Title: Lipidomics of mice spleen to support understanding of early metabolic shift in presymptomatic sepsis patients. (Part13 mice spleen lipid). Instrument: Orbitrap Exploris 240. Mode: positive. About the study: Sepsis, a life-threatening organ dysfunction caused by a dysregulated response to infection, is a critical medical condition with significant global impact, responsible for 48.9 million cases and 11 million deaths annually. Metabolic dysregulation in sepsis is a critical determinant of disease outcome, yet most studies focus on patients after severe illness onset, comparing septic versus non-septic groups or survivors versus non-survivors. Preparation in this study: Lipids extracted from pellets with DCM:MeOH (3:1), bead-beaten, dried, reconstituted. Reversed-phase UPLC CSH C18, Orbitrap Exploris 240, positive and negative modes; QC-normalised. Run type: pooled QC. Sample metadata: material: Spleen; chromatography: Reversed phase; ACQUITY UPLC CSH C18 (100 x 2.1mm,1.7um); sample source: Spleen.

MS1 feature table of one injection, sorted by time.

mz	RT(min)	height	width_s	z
760.202	4.65	5.6e5	5	-
926.249	4.70	1.1e6	3	1
888.576	4.70	6.2e5	4	-
580.228	4.71	2.7e6	3	1
759.206	4.71	7.8e5	2	-
580.106	4.71	6.0e5	3	-
221.084	4.72	1.3e6	2	-
536.170	4.72	1.3e6	2	-
535.170	4.74	2.0e6	4	-
817.259	4.75	6.3e6	7	-
809.261	4.75	4.1e6	9	-
227.022	4.76	4.8e6	6	-
308.026	4.76	3.8e6	6	-
761.210	4.76	3.3e6	7	-
361.026	4.76	3.3e6	7	-
803.244	4.77	6.6e6	7	-
519.139	4.77	6.6e6	6	1
285.010	4.77	5.9e6	6	-
415.037	4.77	3.7e6	5	-
315.093	4.77	3.3e6	7	-
227.451	4.77	2.8e6	7	-
281.051	4.78	4.2e6	6	-
248.059	4.78	2.7e6	5	-
829.240	4.78	2.2e6	7	-
725.166	4.78	1.9e6	7	-
225.043	4.79	6.7e6	7	-
268.978	4.79	6.0e6	6	-
790.248	4.79	5.5e6	5	1
360.029	4.79	3.1e6	8	-
802.246	4.79	3.0e6	5	-
827.244	4.80	3.1e6	7	-
801.158	4.82	3.7e6	7	-
822.278	4.82	2.8e6	10	-
653.442	4.83	2.1e6	2	-
388.394	4.83	1.1e6	78	-
698.499	4.84	1.4e6	3	-
631.193	4.86	6.0e5	39	-
912.197	4.87	3.4e6	5	1
613.164	4.87	2.1e6	16	-
574.127	4.87	1.3e6	3	1
